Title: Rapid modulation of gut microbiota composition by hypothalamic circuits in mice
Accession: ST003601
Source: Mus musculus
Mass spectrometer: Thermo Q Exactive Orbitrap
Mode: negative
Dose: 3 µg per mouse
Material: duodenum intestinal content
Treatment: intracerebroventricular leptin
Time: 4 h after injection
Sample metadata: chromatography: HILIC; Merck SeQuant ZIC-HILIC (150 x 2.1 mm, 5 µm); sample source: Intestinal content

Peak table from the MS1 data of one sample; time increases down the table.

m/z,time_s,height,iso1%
147.031,364,6.2e5,-
134.866,364,5.8e5,-
129.021,364,3.9e5,-
169.052,364,3.8e5,-
325.041,364,3.8e5,-
229.083,364,3.3e5,-
155.000,364,3.3e5,-
231.932,364,3.1e5,-
99.010,364,3.1e5,-
236.005,364,2.4e5,-
83.026,364,2.2e5,-
211.002,364,2.2e5,-
291.066,364,2.0e5,-
185.023,364,2.0e5,-
96.010,364,1.7e5,-
208.029,364,1.7e5,-
238.021,364,1.6e5,-
119.036,364,1.5e5,-
245.984,364,1.4e5,-
183.005,364,1.3e5,-
498.289,364,1.3e5,28
212.042,364,1.3e5,-
111.010,364,1.2e5,-
305.013,364,1.2e5,-
191.020,364,1.0e5,-
138.021,364,9.1e4,-
229.010,364,9.0e4,-
208.986,364,9.0e4,-
93.010,364,8.6e4,-
144.993,364,8.6e4,-
113.001,364,8.6e4,-
100.005,364,8.4e4,-
126.021,364,7.8e4,-
156.006,364,7.7e4,-
145.015,364,7.5e4,-
318.963,364,7.4e4,-
297.046,364,7.3e4,-
103.005,364,7.1e4,-
259.022,364,7.0e4,-
155.875,364,6.9e4,-
138.032,364,6.6e4,-
84.010,364,6.6e4,-
182.047,364,6.1e4,-
212.999,364,5.9e4,-
187.862,364,5.5e4,-
153.032,364,5.5e4,-
82.947,364,5.3e4,-
114.021,364,5.3e4,-
136.053,364,4.8e4,-
168.016,364,4.8e4,-
158.011,364,4.6e4,-
243.009,364,4.2e4,-
92.975,364,4.0e4,-
244.986,364,3.7e4,-
327.233,364,3.6e4,-
190.929,364,3.5e4,-
124.042,364,3.5e4,-
194.990,364,3.5e4,-
139.016,364,3.4e4,-
232.932,364,3.2e4,-
163.016,364,2.9e4,-
267.029,364,2.5e4,-
134.037,364,2.3e4,-
266.063,368,6.7e5,-
173.058,368,2.9e5,-
136.864,368,2.8e5,-
528.262,368,2.3e5,39
133.009,368,1.5e5,-
170.944,368,1.3e5,-
130.931,368,1.2e5,-
525.269,368,1.1e5,-
72.993,368,9.0e4,-
137.037,368,8.7e4,-
165.032,368,7.9e4,-
133.056,368,7.6e4,-
85.030,368,7.3e4,-
338.128,368,7.1e4,-
136.016,368,7.1e4,-
125.001,368,6.8e4,-
116.908,368,5.8e4,-
138.861,368,5.4e4,-
187.943,368,5.3e4,-
133.024,368,4.9e4,-
152.000,368,4.5e4,-
241.012,368,4.2e4,-
182.925,368,3.9e4,-
163.062,368,3.4e4,-
101.026,368,3.2e4,-
138.972,368,3.1e4,-
718.361,371,4.1e5,-
310.089,371,1.8e5,-
742.540,371,1.0e5,59
337.039,371,7.0e4,-
159.067,371,4.5e4,-
714.511,371,4.4e4,-
763.514,371,3.7e4,-
162.032,371,3.5e4,-
453.286,371,3.4e4,-
514.317,374,5.1e5,-
762.388,374,4.1e5,41
226.057,374,4.0e5,-
201.036,374,2.8e5,-
313.238,374,3.8e4,-
388.969,374,2.9e4,-
759.291,377,2.2e5,-
509.288,377,1.2e5,-
244.094,377,5.9e4,-
451.270,377,2.2e4,-
68.996,381,6.7e5,-
514.325,381,6.2e5,28
507.273,381,3.5e5,-
128.574,381,3.3e5,-
706.314,381,2.7e5,29
514.336,381,2.5e5,-
91.028,381,1.7e5,-
128.825,381,8.9e4,-
514.592,381,5.0e4,-
134.051,381,2.0e4,-
71.795,381,2.0e4,-
528.299,384,4.6e5,-
361.119,384,2.5e5,-
539.122,384,1.6e5,-
515.247,384,1.5e5,-
515.237,384,4.6e4,-
183.057,384,3.3e4,-
313.098,384,3.2e4,-
94.012,384,2.6e4,-
774.547,387,3.9e5,50
216.099,387,3.6e5,-
168.982,387,3.5e5,-
90.981,387,1.5e5,-
772.531,387,1.3e5,-
778.578,387,8.4e4,35
177.042,387,2.6e4,-
156.068,387,2.4e4,-
750.548,391,4.8e5,59
483.273,391,3.5e5,-
161.010,391,3.2e5,-
748.531,391,3.1e5,47
80.966,391,3.0e5,-
508.222,391,2.3e5,24
140.987,391,5.6e4,-
192.034,391,5.5e4,-
722.515,394,6.1e5,40
790.542,394,4.0e5,45
788.525,394,1.2e5,-
91.022,394,3.3e4,-
885.552,397,4.6e5,50
764.527,397,3.7e5,41
762.511,397,3.0e5,57
738.509,401,7.4e5,46
857.522,401,3.3e5,48
139.008,401,2.5e5,-
740.524,404,5.3e5,-
714.509,407,7.2e5,45
861.553,407,3.2e5,46
833.519,411,4.7e5,46
513.977,411,1.3e5,-
515.319,414,5.2e5,-
68.996,414,4.1e5,-
128.825,414,3.3e5,-
91.991,414,2.6e5,-
514.600,414,2.3e5,-
271.127,414,1.4e5,-
79.957,414,6.4e4,-
79.955,414,5.5e4,-
270.744,414,4.3e4,-
325.239,417,3.8e4,-
723.480,421,3.0e5,65
706.313,421,2.6e5,-
248.080,421,1.6e5,-
218.050,421,1.1e5,-
377.070,424,7.4e5,-
71.014,424,3.3e5,-
528.263,424,2.2e5,-
182.923,424,4.2e4,-
110.026,424,3.0e4,-
112.989,427,7.2e5,5
68.996,427,6.6e5,-
132.869,427,6.4e5,-
85.030,427,5.8e5,-
257.078,427,3.6e5,-
342.240,427,3.5e5,-
134.866,427,3.5e5,-
83.014,427,1.5e5,-
133.020,427,8.6e4,-
409.236,427,6.7e4,-
152.000,427,2.8e4,-
134.019,430,7.7e5,-
236.005,430,7.1e5,-
115.005,430,6.2e5,-
221.031,430,4.9e5,-
305.012,430,4.8e5,-
281.051,430,4.4e5,-
318.963,430,3.4e5,-
208.986,430,3.0e5,-
320.960,430,2.6e5,-
230.998,430,2.2e5,-
168.015,430,1.9e5,-
337.041,430,1.9e5,-
113.990,430,1.9e5,-
297.046,430,1.8e5,-
383.047,430,1.5e5,-
171.079,430,1.1e5,-
374.212,430,9.4e4,-
286.141,430,6.1e4,-
82.947,430,6.1e4,-
165.032,430,6.0e4,-
136.053,430,5.0e4,-
146.037,430,3.1e4,-
178.816,434,5.1e5,-
176.818,434,2.9e5,-
252.935,434,2.5e5,-
180.814,434,1.9e5,-
254.933,434,1.8e5,-
118.052,434,6.0e4,-
122.026,434,5.2e4,-
155.047,434,3.3e4,-
124.926,437,7.0e5,-
126.924,437,6.8e5,-
288.619,437,5.3e5,27
254.951,437,4.9e5,-
834.529,437,4.8e5,58
256.949,437,4.6e5,-
541.265,437,2.5e5,-
182.982,437,2.1e5,-
287.611,437,1.9e5,-
418.027,437,1.5e5,-
340.224,437,1.3e5,-
401.001,437,1.2e5,-
200.995,437,7.4e4,-
139.008,440,5.5e5,13
241.980,440,1.2e5,-
183.001,440,7.5e4,-
144.925,440,6.1e4,-
78.917,440,4.9e4,-
303.050,443,6.4e5,-
331.034,443,3.5e5,-
80.966,443,2.8e5,-
328.224,443,2.6e5,-
305.047,443,1.8e5,-
177.042,443,7.7e4,-
758.500,443,6.1e4,-
111.021,447,7.4e5,-
132.869,447,3.1e5,-
130.052,447,2.1e5,-
73.030,447,1.8e5,-
172.099,447,1.6e5,-
222.027,447,1.2e5,-
103.005,447,1.2e5,-
172.026,447,1.1e5,-
154.016,447,1.1e5,-
287.008,447,8.6e4,-
173.058,447,7.5e4,-
160.063,447,7.4e4,-
313.238,447,7.3e4,-
375.276,447,5.6e4,-
295.228,447,5.3e4,-
84.944,447,4.2e4,-
120.903,447,4.0e4,-
194.083,447,4.0e4,-
114.991,447,3.9e4,-
187.098,447,3.7e4,-
220.963,447,3.6e4,-
283.078,450,6.8e5,-
266.088,450,5.3e5,-
149.046,450,3.3e5,-
256.059,450,2.7e5,-
133.010,450,1.6e5,-
279.233,450,1.4e5,-
220.083,450,1.2e5,-
138.032,450,9.7e4,-
193.036,450,8.2e4,-
150.036,450,7.0e4,-
128.019,450,6.3e4,-
188.057,450,5.4e4,-
156.031,450,4.3e4,-
156.068,450,4.2e4,-
304.236,450,3.5e4,-
155.000,453,4.6e5,-
135.972,453,3.8e5,-
277.065,453,2.8e5,-
169.052,453,2.8e5,-
207.995,453,2.3e5,-
90.982,453,2.3e5,-
96.010,453,1.4e5,-
338.972,453,1.4e5,-
130.931,453,1.4e5,-
178.978,453,1.1e5,-
297.046,453,1.1e5,-
227.009,453,1.0e5,-
137.037,453,8.1e4,-
766.543,453,6.9e4,-
142.983,453,6.8e4,-
144.068,453,6.7e4,-
245.007,453,6.5e4,-
139.005,453,6.1e4,-
117.057,453,5.9e4,-
63.993,453,5.4e4,-
164.048,453,4.9e4,-
79.957,453,4.2e4,-
164.052,453,3.7e4,-
228.902,453,3.3e4,-
194.989,453,3.1e4,-
86.000,456,6.8e5,-
160.045,456,4.0e5,-
208.986,456,3.4e5,-
187.039,456,2.4e5,-
147.031,456,1.6e5,-
214.057,456,1.5e5,-
205.036,456,1.2e5,-
72.993,456,7.8e4,-
156.006,456,7.6e4,-
159.067,456,7.4e4,-
126.021,456,6.8e4,-
109.042,456,6.5e4,-
128.961,456,6.3e4,-
232.932,456,5.8e4,-
116.908,456,5.8e4,-
137.026,456,5.7e4,-
136.016,456,4.5e4,-
183.056,456,4.4e4,-
124.042,456,4.4e4,-
85.005,456,4.2e4,-
185.023,456,3.8e4,-
143.036,456,3.7e4,-
182.047,456,3.1e4,-
325.041,460,7.2e5,-
71.014,460,5.7e5,-
305.012,460,4.5e5,-
318.963,460,3.3e5,-
90.981,460,2.8e5,-
498.289,460,1.3e5,-
155.875,460,1.1e5,-
162.984,460,9.9e4,-
138.021,460,9.7e4,-
121.031,460,8.8e4,-
250.003,460,8.4e4,-
144.993,460,7.6e4,-
84.010,460,6.5e4,-
96.961,460,6.1e4,-
94.005,460,5.9e4,-
140.036,460,5.7e4,-
161.010,460,5.6e4,-
148.025,460,5.4e4,-
114.021,460,5.2e4,-
138.972,460,5.0e4,-
281.051,463,4.7e5,-
87.009,463,4.5e5,-
136.864,463,4.4e5,-
192.035,463,2.8e5,-
239.078,463,1.4e5,-
61.986,463,1.2e5,-
262.130,463,8.3e4,-
292.031,463,6.3e4,-
325.238,463,5.4e4,-
311.169,463,3.7e4,-
367.052,466,7.2e5,-
690.319,466,3.1e5,-
256.949,466,1.7e5,-
399.275,466,1.4e5,-
91.991,466,1.2e5,-
138.861,466,1.1e5,-
113.001,466,1.0e5,-
90.995,466,7.8e4,-
131.073,466,6.6e4,-
73.971,466,6.3e4,-
255.012,466,4.0e4,-
125.026,466,3.4e4,-
302.968,469,7.5e5,-
243.062,469,6.8e5,-
71.014,469,6.1e5,-
174.018,469,5.8e5,-
321.046,469,4.3e5,-
304.965,469,3.5e5,-
245.984,469,3.2e5,-
338.926,469,2.2e5,-
182.998,469,2.2e5,-
336.929,469,2.2e5,-
113.026,469,2.0e5,-
276.036,469,1.7e5,-
597.303,469,1.6e5,-
254.951,469,1.1e5,-
467.300,469,9.6e4,-
103.041,469,9.4e4,-
124.016,469,8.5e4,-
166.016,469,8.5e4,-
127.005,469,8.3e4,-
296.981,469,6.5e4,-
340.923,469,6.3e4,-
279.036,469,6.2e4,-
168.982,469,5.1e4,-
204.125,473,6.9e5,-
227.141,473,4.5e5,-
91.027,473,3.2e5,-
124.956,473,1.3e5,-
152.997,473,1.1e5,-
183.005,473,1.1e5,-
93.010,473,9.7e4,-
723.481,473,8.0e4,111
